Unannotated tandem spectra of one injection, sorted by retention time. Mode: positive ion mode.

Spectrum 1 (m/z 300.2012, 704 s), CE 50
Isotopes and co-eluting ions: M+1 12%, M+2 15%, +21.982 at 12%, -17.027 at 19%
moz:52.051; rel:87 / moz:57.921; rel:87 / moz:74.095; rel:79 / moz:74.950; rel:89 / moz:99.005; rel:84 / moz:101.110; rel:81 / moz:113.145; rel:87 / moz:120.149; rel:77 / moz:143.909; rel:78 / moz:147.958; rel:79 / moz:171.117; rel:79 / moz:208.869; rel:80 / moz:217.818; rel:82 / moz:223.144; rel:92 / moz:224.012; rel:87 / moz:227.249; rel:100 / moz:232.822; rel:79 / moz:237.878; rel:84 / moz:247.886; rel:91 / moz:252.232; rel:91 / moz:278.964; rel:88 / moz:285.196; rel:79

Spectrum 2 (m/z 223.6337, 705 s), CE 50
moz:70.065; rel:100 / moz:82.915; rel:21 / moz:130.086; rel:25 / moz:131.983; rel:18

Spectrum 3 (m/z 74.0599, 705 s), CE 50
moz:46.065; rel:100 / moz:74.060; rel:7

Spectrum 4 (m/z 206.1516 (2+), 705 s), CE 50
moz:56.049; rel:1 / moz:58.065; rel:30 / moz:59.073; rel:3 / moz:60.081; rel:9 / moz:67.054; rel:1 / moz:70.065; rel:17 / moz:84.081; rel:34 / moz:98.096; rel:2 / moz:128.107; rel:3 / moz:138.091; rel:4 / moz:143.154; rel:2 / moz:144.139; rel:1 / moz:183.149; rel:4 / moz:184.157; rel:7 / moz:184.658; rel:1 / moz:195.148; rel:2 / moz:206.152; rel:100 / moz:240.171; rel:2 / moz:241.154; rel:12

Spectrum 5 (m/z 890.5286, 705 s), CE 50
moz:106.795; rel:13 / moz:110.071; rel:100 / moz:120.081; rel:30 / moz:129.103; rel:35 / moz:178.770; rel:13

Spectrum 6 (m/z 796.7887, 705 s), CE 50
moz:84.081; rel:76 / moz:110.071; rel:100 / moz:378.997; rel:45 / moz:413.173; rel:39

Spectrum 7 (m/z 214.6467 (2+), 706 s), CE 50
moz:57.152; rel:29 / moz:57.231; rel:39 / moz:69.895; rel:28 / moz:70.065; rel:98 / moz:84.081; rel:100 / moz:89.093; rel:27 / moz:90.055; rel:57 / moz:92.078; rel:34 / moz:94.263; rel:28 / moz:124.099; rel:30 / moz:127.737; rel:30 / moz:147.613; rel:52 / moz:152.071; rel:36 / moz:171.651; rel:34 / moz:228.170; rel:64 / moz:256.408; rel:32 / moz:268.219; rel:34 / moz:294.219; rel:77 / moz:357.249; rel:41

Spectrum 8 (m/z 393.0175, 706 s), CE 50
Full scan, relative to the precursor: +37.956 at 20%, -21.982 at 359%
moz:94.003; rel:36 / moz:142.948; rel:100 / moz:181.010; rel:88 / moz:218.945; rel:37 / moz:256.980; rel:51 / moz:297.243; rel:44 / moz:322.251; rel:54 / moz:372.410; rel:43

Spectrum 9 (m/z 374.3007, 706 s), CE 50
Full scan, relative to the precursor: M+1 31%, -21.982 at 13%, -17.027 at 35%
moz:61.060; rel:92 / moz:80.057; rel:87 / moz:186.806; rel:82 / moz:337.415; rel:100

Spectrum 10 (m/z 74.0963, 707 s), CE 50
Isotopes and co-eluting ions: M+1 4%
moz:46.065; rel:11 / moz:74.096; rel:100

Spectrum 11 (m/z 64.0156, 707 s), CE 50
moz:40.702; rel:100 / moz:43.295; rel:82 / moz:47.991; rel:74

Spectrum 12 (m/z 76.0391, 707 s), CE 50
moz:42.044; rel:44 / moz:76.039; rel:100

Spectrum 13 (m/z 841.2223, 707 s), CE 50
moz:581.209; rel:100

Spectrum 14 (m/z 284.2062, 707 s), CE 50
moz:53.116; rel:83 / moz:61.944; rel:100 / moz:95.795; rel:91 / moz:99.367; rel:88 / moz:222.807; rel:84

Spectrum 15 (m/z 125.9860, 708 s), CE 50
moz:40.039; rel:54 / moz:84.960; rel:67 / moz:99.999; rel:62 / moz:108.044; rel:100

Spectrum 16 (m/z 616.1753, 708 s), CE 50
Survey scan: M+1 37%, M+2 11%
moz:144.103; rel:7 / moz:483.128; rel:13 / moz:497.141; rel:41 / moz:498.150; rel:74 / moz:526.309; rel:7 / moz:531.023; rel:7 / moz:557.163; rel:57 / moz:616.177; rel:100

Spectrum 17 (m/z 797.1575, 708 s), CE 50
moz:84.081; rel:33 / moz:86.097; rel:40 / moz:106.004; rel:28 / moz:110.072; rel:100 / moz:184.234; rel:27 / moz:235.198; rel:26

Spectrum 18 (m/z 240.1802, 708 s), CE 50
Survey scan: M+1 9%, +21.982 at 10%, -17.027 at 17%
moz:58.065; rel:100 / moz:94.290; rel:63 / moz:155.778; rel:64

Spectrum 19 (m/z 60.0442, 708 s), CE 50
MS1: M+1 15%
moz:42.034; rel:2 / moz:43.018; rel:38 / moz:60.044; rel:100

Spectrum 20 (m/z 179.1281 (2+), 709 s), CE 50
moz:58.065; rel:8 / moz:59.073; rel:7 / moz:60.081; rel:10 / moz:67.054; rel:24 / moz:70.065; rel:40 / moz:84.081; rel:100 / moz:85.065; rel:16 / moz:92.078; rel:18 / moz:95.049; rel:5 / moz:96.081; rel:8 / moz:97.089; rel:6 / moz:124.076; rel:9 / moz:141.102; rel:5 / moz:142.087; rel:7 / moz:147.612; rel:24 / moz:152.070; rel:32 / moz:169.097; rel:7 / moz:179.128; rel:53 / moz:183.149; rel:16 / moz:228.171; rel:41 / moz:229.154; rel:28 / moz:340.222; rel:14

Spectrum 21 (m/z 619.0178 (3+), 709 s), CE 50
moz:151.933; rel:62 / moz:153.554; rel:80 / moz:179.471; rel:76 / moz:185.165; rel:85 / moz:260.473; rel:68 / moz:324.489; rel:67 / moz:501.137; rel:100 / moz:873.668; rel:73 / moz:1694.886; rel:77

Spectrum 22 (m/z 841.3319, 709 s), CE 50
moz:1588.253; rel:90 / moz:1647.339; rel:83 / moz:2533.567; rel:100

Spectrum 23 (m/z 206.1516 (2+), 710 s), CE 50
moz:58.065; rel:33 / moz:59.073; rel:3 / moz:60.081; rel:12 / moz:70.065; rel:17 / moz:84.081; rel:38 / moz:98.096; rel:2 / moz:128.107; rel:3 / moz:138.091; rel:5 / moz:183.149; rel:3 / moz:184.157; rel:7 / moz:184.658; rel:2 / moz:195.149; rel:2 / moz:206.152; rel:100 / moz:240.172; rel:2 / moz:241.155; rel:13

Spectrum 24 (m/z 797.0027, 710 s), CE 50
moz:84.081; rel:64 / moz:86.096; rel:56 / moz:110.071; rel:100 / moz:124.941; rel:32 / moz:747.912; rel:35

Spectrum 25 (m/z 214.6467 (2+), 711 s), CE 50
moz:58.065; rel:17 / moz:60.081; rel:17 / moz:67.054; rel:32 / moz:70.065; rel:67 / moz:76.019; rel:14 / moz:84.081; rel:100 / moz:90.055; rel:30 / moz:92.079; rel:22 / moz:100.807; rel:14 / moz:125.652; rel:14 / moz:147.613; rel:29 / moz:152.070; rel:28 / moz:183.150; rel:22 / moz:206.135; rel:21 / moz:228.172; rel:48 / moz:294.218; rel:52 / moz:322.214; rel:20 / moz:339.238; rel:14 / moz:357.250; rel:27

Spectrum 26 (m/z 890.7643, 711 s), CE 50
moz:93.045; rel:14 / moz:110.071; rel:100 / moz:120.081; rel:26 / moz:129.102; rel:32

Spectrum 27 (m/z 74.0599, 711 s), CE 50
moz:46.065; rel:100 / moz:74.060; rel:6

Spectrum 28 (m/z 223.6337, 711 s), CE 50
moz:59.006; rel:90 / moz:70.065; rel:100 / moz:98.097; rel:69 / moz:131.860; rel:67 / moz:199.165; rel:70

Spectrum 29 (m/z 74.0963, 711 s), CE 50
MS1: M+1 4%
moz:46.065; rel:10 / moz:74.096; rel:100

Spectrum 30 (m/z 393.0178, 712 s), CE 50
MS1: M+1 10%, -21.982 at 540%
moz:96.104; rel:37 / moz:124.937; rel:50 / moz:142.948; rel:99 / moz:159.029; rel:44 / moz:181.010; rel:100 / moz:217.076; rel:35 / moz:256.980; rel:75

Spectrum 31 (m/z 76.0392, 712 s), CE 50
moz:49.499; rel:71 / moz:58.065; rel:77 / moz:76.039; rel:100

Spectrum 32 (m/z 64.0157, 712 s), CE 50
moz:40.369; rel:97 / moz:60.104; rel:100

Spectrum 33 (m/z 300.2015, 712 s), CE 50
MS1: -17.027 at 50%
moz:54.767; rel:95 / moz:76.188; rel:85 / moz:80.516; rel:100 / moz:95.116; rel:90 / moz:96.726; rel:86

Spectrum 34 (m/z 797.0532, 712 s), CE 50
moz:84.080; rel:55 / moz:96.037; rel:36 / moz:110.071; rel:100 / moz:124.101; rel:30 / moz:255.916; rel:38 / moz:364.446; rel:34 / moz:513.507; rel:32

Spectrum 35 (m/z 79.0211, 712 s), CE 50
moz:63.998; rel:36 / moz:79.021; rel:100

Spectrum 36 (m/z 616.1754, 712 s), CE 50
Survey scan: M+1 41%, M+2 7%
moz:70.032; rel:8 / moz:297.921; rel:10 / moz:483.132; rel:10 / moz:497.141; rel:43 / moz:498.149; rel:84 / moz:526.181; rel:9 / moz:557.160; rel:82 / moz:616.176; rel:100

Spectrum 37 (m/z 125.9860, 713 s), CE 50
moz:41.043; rel:57 / moz:84.960; rel:79 / moz:108.044; rel:100

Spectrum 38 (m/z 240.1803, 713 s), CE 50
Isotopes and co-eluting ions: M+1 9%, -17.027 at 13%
moz:73.754; rel:84 / moz:79.154; rel:77 / moz:84.517; rel:100

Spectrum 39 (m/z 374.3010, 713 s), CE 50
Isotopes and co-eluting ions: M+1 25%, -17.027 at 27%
moz:103.058; rel:86 / moz:188.929; rel:88 / moz:251.952; rel:85 / moz:357.752; rel:79 / moz:359.149; rel:100

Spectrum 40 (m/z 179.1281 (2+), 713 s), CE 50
moz:58.065; rel:9 / moz:59.049; rel:4 / moz:59.073; rel:11 / moz:60.081; rel:11 / moz:67.054; rel:23 / moz:70.065; rel:42 / moz:84.081; rel:100 / moz:85.065; rel:17 / moz:92.078; rel:20 / moz:95.049; rel:5 / moz:96.081; rel:7 / moz:97.089; rel:7 / moz:124.076; rel:11 / moz:141.102; rel:6 / moz:147.612; rel:24 / moz:152.071; rel:30 / moz:169.097; rel:10 / moz:179.128; rel:50 / moz:183.149; rel:14 / moz:228.170; rel:43 / moz:229.154; rel:32 / moz:340.223; rel:15

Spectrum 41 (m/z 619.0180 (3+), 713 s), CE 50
moz:185.164; rel:98 / moz:192.935; rel:88 / moz:200.579; rel:90 / moz:228.611; rel:84 / moz:238.714; rel:97 / moz:256.824; rel:85 / moz:358.956; rel:94 / moz:401.037; rel:100 / moz:1019.855; rel:94

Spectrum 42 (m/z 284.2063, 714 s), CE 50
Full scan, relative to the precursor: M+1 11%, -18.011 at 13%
moz:53.622; rel:75 / moz:95.778; rel:89 / moz:133.849; rel:98 / moz:185.168; rel:90 / moz:200.451; rel:100 / moz:211.072; rel:88 / moz:211.367; rel:74 / moz:217.519; rel:87

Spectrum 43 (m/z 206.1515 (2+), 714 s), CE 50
moz:58.065; rel:28 / moz:59.073; rel:2 / moz:60.081; rel:9 / moz:70.065; rel:14 / moz:81.033; rel:2 / moz:84.081; rel:28 / moz:98.096; rel:2 / moz:99.105; rel:1 / moz:128.107; rel:2 / moz:130.086; rel:1 / moz:138.091; rel:3 / moz:143.154; rel:2 / moz:183.149; rel:3 / moz:184.157; rel:5 / moz:195.148; rel:1 / moz:206.152; rel:100 / moz:240.170; rel:1 / moz:241.155; rel:11

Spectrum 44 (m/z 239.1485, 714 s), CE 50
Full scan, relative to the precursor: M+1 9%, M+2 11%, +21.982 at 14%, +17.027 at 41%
moz:70.065; rel:20 / moz:89.060; rel:100 / moz:98.938; rel:20 / moz:152.039; rel:28

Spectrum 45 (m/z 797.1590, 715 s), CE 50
moz:84.081; rel:69 / moz:86.096; rel:55 / moz:110.071; rel:100 / moz:186.850; rel:28 / moz:717.023; rel:32

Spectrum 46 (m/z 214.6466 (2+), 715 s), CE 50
moz:55.380; rel:31 / moz:70.065; rel:50 / moz:84.081; rel:100 / moz:90.055; rel:46 / moz:147.613; rel:45 / moz:198.612; rel:30 / moz:228.173; rel:53 / moz:228.431; rel:33 / moz:294.218; rel:46 / moz:322.211; rel:46 / moz:357.330; rel:32

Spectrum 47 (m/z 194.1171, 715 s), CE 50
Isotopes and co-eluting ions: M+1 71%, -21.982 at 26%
moz:58.065; rel:30 / moz:96.999; rel:6 / moz:107.049; rel:27 / moz:135.044; rel:100 / moz:194.117; rel:50

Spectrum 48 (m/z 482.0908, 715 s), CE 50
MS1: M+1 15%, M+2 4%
moz:137.046; rel:100 / moz:138.932; rel:58 / moz:386.086; rel:59 / moz:450.232; rel:54

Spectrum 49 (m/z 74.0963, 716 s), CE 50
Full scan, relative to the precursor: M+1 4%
moz:46.065; rel:10 / moz:74.096; rel:100

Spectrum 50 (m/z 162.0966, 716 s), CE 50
moz:53.009; rel:5 / moz:81.099; rel:7 / moz:87.074; rel:13 / moz:98.061; rel:11 / moz:100.077; rel:8 / moz:115.088; rel:100 / moz:162.097; rel:15

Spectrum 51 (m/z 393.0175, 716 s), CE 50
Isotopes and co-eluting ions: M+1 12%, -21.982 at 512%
moz:54.046; rel:28 / moz:103.028; rel:29 / moz:106.921; rel:32 / moz:142.948; rel:97 / moz:181.010; rel:100 / moz:256.980; rel:37 / moz:308.289; rel:33 / moz:322.254; rel:64

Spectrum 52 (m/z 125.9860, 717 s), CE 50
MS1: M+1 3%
moz:57.605; rel:59 / moz:84.960; rel:100 / moz:89.754; rel:63 / moz:108.044; rel:75

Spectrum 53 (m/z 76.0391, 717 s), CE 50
moz:76.040; rel:100

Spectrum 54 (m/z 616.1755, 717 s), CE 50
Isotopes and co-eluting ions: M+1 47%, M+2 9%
moz:483.126; rel:26 / moz:497.143; rel:54 / moz:498.152; rel:100 / moz:557.163; rel:92 / moz:616.176; rel:96

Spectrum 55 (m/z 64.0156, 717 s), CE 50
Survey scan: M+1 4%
moz:42.123; rel:100 / moz:61.159; rel:98

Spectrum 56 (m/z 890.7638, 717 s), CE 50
moz:947.672; rel:86 / moz:1531.771; rel:97 / moz:3014.842; rel:100 / moz:4456.803; rel:94

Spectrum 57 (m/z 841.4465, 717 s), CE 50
moz:407.092; rel:84 / moz:431.233; rel:82 / moz:441.895; rel:82 / moz:442.400; rel:80 / moz:492.727; rel:84 / moz:516.479; rel:71 / moz:535.751; rel:73 / moz:538.133; rel:100 / moz:542.577; rel:81 / moz:546.622; rel:71 / moz:576.586; rel:80 / moz:586.215; rel:83 / moz:637.829; rel:75 / moz:761.339; rel:96 / moz:767.771; rel:79 / moz:779.438; rel:99 / moz:806.544; rel:87

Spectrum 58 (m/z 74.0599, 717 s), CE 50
moz:46.065; rel:100 / moz:74.060; rel:5

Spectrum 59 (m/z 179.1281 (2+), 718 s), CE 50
moz:58.065; rel:14 / moz:60.081; rel:9 / moz:65.795; rel:6 / moz:67.054; rel:19 / moz:70.065; rel:40 / moz:84.081; rel:100 / moz:85.065; rel:13 / moz:92.078; rel:21 / moz:96.081; rel:8 / moz:124.076; rel:11 / moz:127.044; rel:5 / moz:129.009; rel:6 / moz:142.086; rel:14 / moz:147.613; rel:20 / moz:152.070; rel:26 / moz:169.097; rel:9 / moz:179.129; rel:42 / moz:183.149; rel:13 / moz:223.299; rel:6 / moz:228.171; rel:29 / moz:229.155; rel:23 / moz:340.223; rel:14

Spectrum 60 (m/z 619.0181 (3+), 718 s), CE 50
moz:178.322; rel:86 / moz:185.165; rel:100 / moz:784.833; rel:77 / moz:1422.730; rel:90

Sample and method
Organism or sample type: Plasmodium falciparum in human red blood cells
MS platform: Thermo Orbitrap Exploris 240
Treatment: vehicle (DMSO)
Material: red blood cells
Strain: PfD7-GFP
Health: infected
Time: 12 h
This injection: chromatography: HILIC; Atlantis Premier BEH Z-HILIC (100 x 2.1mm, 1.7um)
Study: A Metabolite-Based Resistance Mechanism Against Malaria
